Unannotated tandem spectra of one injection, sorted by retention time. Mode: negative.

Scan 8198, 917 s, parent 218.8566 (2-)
M (4-15%):
66.7778, 73.2261, 108.3542, 132.9898, 152.9951, 199.0176, 202.8882, 215.0038
S (15-50%):
60.5967, 61.9873, 158.8929, 170.9873, 172.8830, 175.0373, 178.9925, 184.8766, 190.9926, 198.9823, 198.9997, 201.8348
VS (>50%):
160.8416, 174.9896

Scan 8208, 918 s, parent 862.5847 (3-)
S (15-50%):
197.1242, 307.6559, 506.0476, 675.0853, 731.7889, 2370.1572
VS (>50%):
218.0993

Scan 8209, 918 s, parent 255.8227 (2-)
VS (>50%):
219.8454

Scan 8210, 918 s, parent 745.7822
M (4-15%):
54.9886, 349.7816, 411.8365
S (15-50%):
60.9448, 78.9579, 152.9951, 282.2527, 701.5353
VS (>50%):
281.2490, 745.7823

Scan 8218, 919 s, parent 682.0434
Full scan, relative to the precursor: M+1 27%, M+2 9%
M (4-15%):
215.8754, 229.0085, 650.0540
S (15-50%):
143.0106, 213.0145, 215.9018
VS (>50%):
453.0338, 682.0443

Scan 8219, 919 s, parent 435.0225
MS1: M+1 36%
W (<4%):
60.9533, 152.9952, 301.7092, 307.0004, 327.0084, 347.0134, 367.0200, 374.9960, 395.0066, 415.0204
VS (>50%):
435.0233

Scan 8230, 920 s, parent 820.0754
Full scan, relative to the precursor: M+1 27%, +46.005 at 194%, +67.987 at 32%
M (4-15%):
68.0503, 93.8835, 94.0597, 99.9447, 130.9411, 134.9860, 250.2124, 514.3851, 620.2502
S (15-50%):
60.9470, 301.7105
VS (>50%):
820.0724

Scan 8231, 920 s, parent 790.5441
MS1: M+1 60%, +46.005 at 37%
S (15-50%):
60.9453, 78.9582, 103.8483, 212.1326, 281.2510, 301.7064, 701.9189
VS (>50%):
255.2344, 283.2646, 327.2342

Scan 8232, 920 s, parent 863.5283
S (15-50%):
64.9314, 195.8662, 310.8073, 443.8271, 782.7572
VS (>50%):
60.9467, 213.0141, 702.1750

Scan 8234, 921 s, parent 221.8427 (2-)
W (<4%):
99.9247, 115.9195, 118.8988, 121.0287, 141.8676, 147.9012, 176.9057, 184.8764, 186.8727, 201.8792, 203.8327, 203.8755, 204.8832, 218.8544, 218.8798, 219.8450
M (4-15%):
162.8386, 176.8368
VS (>50%):
221.8425

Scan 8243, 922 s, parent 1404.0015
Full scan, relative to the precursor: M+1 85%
M (4-15%):
176.0996, 218.9160, 409.2354, 673.4847, 956.7638, 1132.0166
S (15-50%):
152.9952, 218.9410, 281.2494, 391.2237
VS (>50%):
255.2333

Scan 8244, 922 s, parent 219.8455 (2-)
W (<4%):
60.9515, 129.8662, 159.8933, 166.8664, 174.8411, 184.8761, 201.8347, 201.8792, 202.8871
M (4-15%):
160.8416
VS (>50%):
219.8455

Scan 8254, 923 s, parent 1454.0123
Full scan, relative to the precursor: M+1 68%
M (4-15%):
172.1740, 181.1509, 282.2498, 283.2574, 417.2439, 655.8679
S (15-50%):
255.2324, 280.2358, 708.3487, 708.4846
VS (>50%):
152.9949, 279.2340, 281.2490

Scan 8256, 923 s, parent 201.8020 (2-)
M (4-15%):
159.8930
S (15-50%):
166.8327
VS (>50%):
164.8357, 201.8019

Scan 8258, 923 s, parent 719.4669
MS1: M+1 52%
M (4-15%):
96.9689, 347.3464, 492.1688, 563.8676, 685.8914
S (15-50%):
60.9450, 78.9579, 281.2491, 701.6991
VS (>50%):
152.9953, 255.2333

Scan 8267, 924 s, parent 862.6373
S (15-50%):
62.9376, 85.8891, 213.0125, 295.8045, 610.6729, 777.2881
VS (>50%):
219.0728

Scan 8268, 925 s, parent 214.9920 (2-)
M (4-15%):
60.5948, 75.6959, 89.1818, 96.5737, 116.9953, 117.6028, 153.1279, 157.8628, 159.0425, 164.9968, 167.0072, 171.1026, 197.1181
S (15-50%):
128.9952, 166.9925, 195.0063, 219.0661
VS (>50%):
125.8724, 182.8591, 194.9871, 214.9934

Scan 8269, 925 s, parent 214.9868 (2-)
M (4-15%):
56.4693, 75.6800, 78.9178, 116.9947, 120.1215, 154.2020, 167.0070, 171.1025, 186.9988
S (15-50%):
60.9448, 60.9479, 128.9948, 153.1284, 157.8627, 159.0421, 195.0072
VS (>50%):
125.8724, 166.9921, 182.8604, 194.9871

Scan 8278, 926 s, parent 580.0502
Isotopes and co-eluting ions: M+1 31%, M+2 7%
W (<4%):
60.9474, 102.1375, 156.1727, 196.9103, 239.7704, 277.2566, 301.7045, 452.0256, 471.0314, 491.0445, 540.0383, 559.0386, 560.0480
M (4-15%):
367.0355
VS (>50%):
580.0497

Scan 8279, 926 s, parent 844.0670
S (15-50%):
213.0135
VS (>50%):
60.9457, 190.2260, 457.4207, 491.2589, 529.4790, 702.6558, 832.0379, 844.0628

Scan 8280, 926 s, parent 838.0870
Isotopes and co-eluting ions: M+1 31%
S (15-50%):
78.9579, 96.0458, 121.8890, 167.8655, 219.0692, 319.2751, 707.2740
VS (>50%):
283.2659, 838.0840

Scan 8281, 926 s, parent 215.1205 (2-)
M (4-15%):
58.0470, 60.5950, 116.9951, 125.4796, 126.8807, 150.8667, 159.0421, 175.0000, 197.1182
S (15-50%):
128.9948, 153.1282, 157.8634, 166.9924, 195.0059, 219.0421, 219.0682
VS (>50%):
125.8725, 182.8591, 194.9878

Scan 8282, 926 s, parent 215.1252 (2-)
M (4-15%):
60.5926, 61.2852, 110.1123, 153.1279, 164.1728, 164.9949, 189.4076, 197.1178, 224.8275, 236.8401
S (15-50%):
116.9951, 128.9950, 157.8624, 159.0420, 166.9922, 171.1028, 195.0062, 215.1286, 219.0557
VS (>50%):
125.8724, 182.8586, 194.9879

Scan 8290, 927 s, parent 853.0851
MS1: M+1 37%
W (<4%):
165.0174, 644.0134
M (4-15%):
213.0157, 315.8985, 363.7338
S (15-50%):
218.0780
VS (>50%):
853.0879

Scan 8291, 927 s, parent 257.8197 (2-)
S (15-50%):
219.8454
VS (>50%):
221.8424

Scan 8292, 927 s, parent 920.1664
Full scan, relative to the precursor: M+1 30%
S (15-50%):
87.0824, 203.1115, 233.1480, 249.8276, 255.2867, 529.6752, 602.6986
VS (>50%):
218.9544, 920.1674

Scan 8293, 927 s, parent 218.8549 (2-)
M (4-15%):
113.8264, 155.3513, 201.8797
S (15-50%):
60.9453, 60.9483, 61.9872, 119.9057, 132.9895, 142.9916, 154.9924, 158.8925, 170.9870, 175.0370, 179.0112, 190.9926, 199.0173, 201.8347
VS (>50%):
160.8416, 174.9898, 178.9923, 198.9815, 198.9997

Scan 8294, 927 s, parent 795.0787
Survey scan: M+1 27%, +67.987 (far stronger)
S (15-50%):
60.9459, 78.9579, 114.0970, 128.0910, 217.2452, 701.5439
VS (>50%):
60.9426, 301.7037, 795.0767

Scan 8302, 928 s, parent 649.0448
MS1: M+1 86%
W (<4%):
72.0102, 213.0144, 265.1837, 314.0744, 347.0101, 348.7609, 367.0154, 387.0251, 434.0257, 521.0225, 580.0538, 629.0416
S (15-50%):
435.0226
VS (>50%):
649.0464

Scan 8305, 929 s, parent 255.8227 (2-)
VS (>50%):
219.8454

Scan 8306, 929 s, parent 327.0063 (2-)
W (<4%):
54.3046, 60.3874, 60.6779, 60.6808, 62.9489, 90.6687, 121.0452, 141.1687, 144.7160, 147.4245, 218.9838, 240.9875, 301.6621
M (4-15%):
216.9601, 286.9911
S (15-50%):
307.0005
VS (>50%):
327.0056

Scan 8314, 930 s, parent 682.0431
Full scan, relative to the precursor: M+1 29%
M (4-15%):
60.9529, 92.9946, 229.0094, 650.0532
S (15-50%):
143.0110, 213.0141, 682.0428
VS (>50%):
453.0333

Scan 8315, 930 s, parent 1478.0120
M (4-15%):
384.8844, 556.6206, 611.3052
S (15-50%):
255.2321, 277.2169, 307.2610, 415.2239
VS (>50%):
152.9953, 279.2331, 281.2468, 301.7067, 708.8682

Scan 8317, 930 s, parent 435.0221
W (<4%):
60.9508, 60.9544, 152.9952, 306.9990, 327.0067, 347.0103, 367.0177, 395.0088, 415.0226
VS (>50%):
435.0232

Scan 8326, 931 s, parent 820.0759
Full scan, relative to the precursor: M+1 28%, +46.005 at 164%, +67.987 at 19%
M (4-15%):
60.9470, 78.9583, 131.1270, 266.0511, 335.3861, 527.3378, 558.4322, 630.6493, 660.5494, 701.4792, 715.1572
S (15-50%):
60.9440, 269.2488
VS (>50%):
820.0754

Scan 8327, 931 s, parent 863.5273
S (15-50%):
91.8727, 284.9409, 336.7910, 489.9639
VS (>50%):
60.9455, 701.3873, 701.5858, 701.7028

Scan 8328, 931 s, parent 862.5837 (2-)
S (15-50%):
60.1543, 60.5970, 65.4765, 87.2837, 100.2210, 107.1972, 124.0801, 128.5486, 135.3542, 213.0147, 269.4905, 280.0735
VS (>50%):
218.9597

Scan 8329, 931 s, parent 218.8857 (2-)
S (15-50%):
60.3924, 60.9449, 61.9875, 90.5941, 131.3548, 154.9916, 158.8930, 171.0041, 175.0374, 184.8761, 190.9929, 199.0176, 201.8350
VS (>50%):
160.8410, 170.9866, 174.9901, 178.9925, 198.9816, 198.9989

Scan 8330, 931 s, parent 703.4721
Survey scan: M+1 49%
M (4-15%):
129.1390, 139.9966, 506.4771
S (15-50%):
60.9431, 152.9951
VS (>50%):
78.9580, 239.2377, 375.2314

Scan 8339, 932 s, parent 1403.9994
M (4-15%):
168.1743, 176.1385, 194.8905, 278.2794, 399.2563, 673.4870, 702.3498, 702.4714, 723.5497
S (15-50%):
152.9953, 281.2498, 391.2251
VS (>50%):
255.2335

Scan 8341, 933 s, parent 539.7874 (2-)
S (15-50%):
53.9123, 60.5999, 88.1954, 99.9246, 102.9478, 103.9190, 118.9435, 143.9501, 162.9330, 174.8782, 190.9277, 218.8916, 266.1279, 386.9219, 432.0065, 500.0068, 519.0107
VS (>50%):
146.9381, 187.9416, 218.8669, 236.8793, 280.8682

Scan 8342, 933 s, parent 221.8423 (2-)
W (<4%):
60.5986, 99.9243, 115.9191, 118.8990, 121.0280, 134.8941, 141.8669, 147.9018, 176.9044, 177.9118, 186.8727, 200.9975, 202.8870, 203.8316, 203.8763, 204.8832, 218.8675, 219.8457
M (4-15%):
162.8385, 176.8365
VS (>50%):
221.8425

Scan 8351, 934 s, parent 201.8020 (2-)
M (4-15%):
159.8931
S (15-50%):
166.8326
VS (>50%):
164.8356, 201.8018

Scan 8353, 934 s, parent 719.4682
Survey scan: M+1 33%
M (4-15%):
97.0271, 677.2778
S (15-50%):
60.9528, 78.9582, 281.2489, 708.2266
VS (>50%):
152.9950, 255.2332

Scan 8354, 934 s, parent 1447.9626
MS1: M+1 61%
S (15-50%):
253.1455, 360.7690, 708.4164, 900.6849, 1370.6643
VS (>50%):
152.9953, 277.2156, 279.2309, 281.2465, 708.2863

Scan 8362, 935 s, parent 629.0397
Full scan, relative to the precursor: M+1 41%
W (<4%):
60.9471, 118.8398, 214.9322, 215.0229, 215.0497, 215.0765, 461.0025, 521.0209, 609.0338
M (4-15%):
214.9574, 214.9937
VS (>50%):
629.0391

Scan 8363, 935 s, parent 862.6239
S (15-50%):
112.0981, 112.1080, 282.0722, 357.7114, 431.3015
VS (>50%):
219.0618

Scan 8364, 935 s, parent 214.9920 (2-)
M (4-15%):
60.5953, 71.9441, 86.0116, 95.8139, 116.9943, 130.4382, 157.8625, 159.0417, 159.6802, 165.6202, 167.0111, 195.0060, 197.1177
S (15-50%):
128.9950, 166.9920, 219.0734
VS (>50%):
125.8725, 182.8592, 194.9871, 214.9931

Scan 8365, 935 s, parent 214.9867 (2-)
M (4-15%):
67.3784, 99.9246, 103.3495, 106.7886, 112.7798, 159.0422, 164.9956, 171.1021
S (15-50%):
60.9501, 116.9949, 128.9948, 153.1272, 157.8628, 195.0062, 197.1179
VS (>50%):
125.8723, 166.9924, 182.8598, 194.9876

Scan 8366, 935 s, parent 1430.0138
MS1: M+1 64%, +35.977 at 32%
M (4-15%):
304.0929, 794.1044, 869.5104, 1307.6534
S (15-50%):
391.2257, 708.4559
VS (>50%):
152.9953, 255.2330, 281.2487

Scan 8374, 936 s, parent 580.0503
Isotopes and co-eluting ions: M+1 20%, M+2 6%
W (<4%):
60.9470, 392.1814, 471.0245, 491.0456, 556.2046, 559.0378, 560.0452
M (4-15%):
367.0351
VS (>50%):
580.0502

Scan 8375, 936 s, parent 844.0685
S (15-50%):
70.0200, 179.7894, 220.2398, 229.2503, 243.9718, 247.1980, 524.5704, 844.0633
VS (>50%):
60.9464, 702.6909

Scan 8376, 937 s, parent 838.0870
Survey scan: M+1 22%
S (15-50%):
78.9584, 152.9954, 284.2696, 443.3571, 641.7725
VS (>50%):
219.0585, 283.2658, 838.0825

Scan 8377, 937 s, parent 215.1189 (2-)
M (4-15%):
60.5935, 71.6104, 97.5363, 98.1203, 116.9942, 122.8937, 142.2567, 153.1275, 154.7977, 159.0414, 164.9964, 169.8218, 197.1181
S (15-50%):
128.9952, 157.8624, 166.9920, 171.1015, 195.0061, 219.0439
VS (>50%):
125.8725, 182.8593, 194.9879

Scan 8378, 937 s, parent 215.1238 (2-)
M (4-15%):
60.5932, 126.8805, 144.9902, 153.1275, 159.0426, 171.1009, 175.0000, 187.0003, 197.1172
S (15-50%):
116.9949, 128.9951, 157.8627, 166.9922, 195.0065, 215.1275, 219.0557
VS (>50%):
125.8724, 182.8589, 194.9871

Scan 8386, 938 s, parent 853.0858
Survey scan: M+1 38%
M (4-15%):
94.9591, 387.2304, 515.5413
S (15-50%):
213.0136
VS (>50%):
218.0706, 853.0880

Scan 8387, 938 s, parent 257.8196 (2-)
S (15-50%):
219.8455
VS (>50%):
221.8424

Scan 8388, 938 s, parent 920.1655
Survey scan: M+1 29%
S (15-50%):
72.9413, 650.2014, 702.1104, 869.4814
VS (>50%):
920.1545

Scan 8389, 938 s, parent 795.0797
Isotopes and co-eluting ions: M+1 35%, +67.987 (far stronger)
M (4-15%):
55.9336
S (15-50%):
152.9945, 213.0142, 218.9427, 218.9675, 403.4511, 470.1221, 605.8138, 659.8527
VS (>50%):
795.0803

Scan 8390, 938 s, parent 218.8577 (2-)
M (4-15%):
63.0703, 71.3539, 100.3641, 117.9116, 132.9897, 144.2073, 154.9915, 159.8943, 171.0041, 202.8849
S (15-50%):
60.5958, 158.8928, 170.9869, 175.0383, 179.0104, 190.9928, 201.8352
VS (>50%):
160.8418, 174.9891, 178.9928, 198.9818, 198.9996

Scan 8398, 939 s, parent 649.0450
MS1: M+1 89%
W (<4%):
104.1152, 213.0156, 330.0943, 347.0121, 355.3264, 367.0194, 387.0243, 434.0223, 580.0484, 629.0415
M (4-15%):
435.0219
VS (>50%):
649.0460

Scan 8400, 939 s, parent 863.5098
VS (>50%):
435.0203

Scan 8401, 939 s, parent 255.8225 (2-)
VS (>50%):
219.8454

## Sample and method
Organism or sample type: Danio rerio
MS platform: Thermo Q Exactive HF-X Orbitrap
Study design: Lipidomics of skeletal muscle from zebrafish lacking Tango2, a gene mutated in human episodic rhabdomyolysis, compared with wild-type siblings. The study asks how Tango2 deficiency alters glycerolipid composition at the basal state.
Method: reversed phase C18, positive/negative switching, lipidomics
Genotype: tango2 mutant
Material: muscle
Time: 4 weeks
Sample: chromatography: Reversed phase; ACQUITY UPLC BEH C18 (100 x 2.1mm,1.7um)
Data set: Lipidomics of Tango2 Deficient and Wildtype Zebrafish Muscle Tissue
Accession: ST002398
